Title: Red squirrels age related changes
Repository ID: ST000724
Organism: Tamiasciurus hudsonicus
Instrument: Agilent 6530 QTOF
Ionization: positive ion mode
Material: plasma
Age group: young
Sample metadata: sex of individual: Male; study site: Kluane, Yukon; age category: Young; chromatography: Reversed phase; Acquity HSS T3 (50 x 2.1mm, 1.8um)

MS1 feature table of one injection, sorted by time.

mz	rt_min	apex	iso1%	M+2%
259.201	3.51	9.9e3	17	-
129.055	3.51	7.7e3	-	-
111.044	3.51	7.2e3	10	-
167.045	3.52	2.0e4	-	-
169.047	3.52	1.8e4	9	-
189.028	3.53	1.5e4	-	-
59.050	3.53	4.7e3	8	-
485.092	3.58	4.9e3	-	-
311.161	3.59	1.7e4	18	-
217.105	3.59	1.6e4	-	-
195.122	3.60	3.4e3	-	-
237.123	3.61	9.5e3	16	-
667.199	3.62	1.6e4	34	27
255.134	3.62	8.8e3	-	-
277.116	3.63	4.7e3	25	-
433.165	3.64	3.2e3	-	-
413.179	3.66	9.7e3	21	-
196.098	3.66	4.4e3	-	-
132.082	3.67	1.5e4	-	-
399.212	3.67	1.0e4	21	20
144.080	3.67	9.1e3	-	-
143.072	3.67	5.9e3	-	-
133.081	3.67	4.2e3	-	-
431.169	3.68	7.9e3	29	-
197.128	3.68	6.9e3	-	-
170.060	3.68	4.1e3	-	-
130.066	3.68	9.5e3	-	-
147.061	3.68	6.4e3	-	-
243.053	3.69	7.0e3	-	-
651.224	3.69	4.2e3	50	63
312.131	3.75	1.2e4	16	-
384.116	3.75	5.5e3	24	-
334.114	3.75	4.7e3	18	-
199.059	3.78	7.0e3	-	-
367.150	3.82	8.1e3	24	22
201.050	3.83	4.1e3	-	-
202.142	3.83	3.5e3	-	-
136.065	3.83	3.5e3	-	-
215.096	3.84	1.4e4	-	-
140.076	3.84	8.9e3	-	-
89.531	3.84	5.6e3	-	-
217.017	3.85	3.6e3	-	-
324.021	3.86	3.4e3	-	-
197.127	3.88	5.1e3	-	-
129.055	3.89	1.8e4	-	-
59.050	3.89	9.5e3	7	-
117.091	3.89	3.7e3	-	-
287.076	3.89	3.3e3	20	-
135.101	3.90	4.1e3	-	-
594.229	3.91	9.4e3	37	10
339.130	3.92	1.2e4	21	-
188.127	3.93	1.4e4	18	-
205.046	3.93	3.8e3	-	-
123.044	3.93	3.8e3	-	-
558.243	3.94	8.1e3	34	-
115.076	3.98	6.6e3	-	-
155.068	3.99	3.9e3	-	-
189.073	4.00	4.0e3	-	-
83.050	4.03	6.9e3	-	-
158.083	4.04	1.3e4	-	-
180.064	4.04	8.9e3	-	-
118.086	4.04	6.4e3	-	-
242.028	4.08	3.9e3	-	-
163.016	4.09	1.8e4	-	-
183.529	4.09	1.0e4	19	-
340.996	4.09	4.5e3	18	-
325.033	4.09	6.4e3	17	-
382.022	4.09	4.1e3	23	12
306.051	4.10	1.6e4	32	-
159.029	4.10	1.2e4	8	-
194.066	4.10	7.4e3	-	-
627.064	4.10	7.3e3	31	19
251.054	4.10	6.8e3	-	-
343.062	4.10	6.1e3	19	-
611.091	4.10	5.7e3	31	10
280.121	4.10	5.7e3	-	-
597.105	4.10	5.1e3	32	11
595.124	4.10	4.3e3	33	-
626.056	4.10	4.1e3	-	-
141.018	4.10	3.6e3	-	-
449.082	4.11	4.8e3	45	-
153.054	4.11	4.0e3	-	-
202.143	4.11	3.6e3	-	-
371.030	4.12	3.3e3	-	-
192.069	4.19	9.9e3	13	-
214.052	4.19	9.2e3	-	-
181.082	4.19	4.2e3	-	-
144.067	4.19	3.3e3	-	-
174.058	4.19	3.2e3	-	-
60.081	4.21	7.6e3	7	-
165.112	4.23	1.9e4	-	-
103.075	4.24	4.7e3	-	-
236.128	4.27	1.7e4	-	-
139.073	4.31	1.1e4	11	-
185.117	4.31	3.2e3	-	-
224.095	4.34	8.3e3	-	-
246.074	4.34	6.8e3	-	-
277.119	4.34	4.2e3	21	-
182.079	4.34	6.7e3	-	-
243.120	4.34	5.2e3	-	-
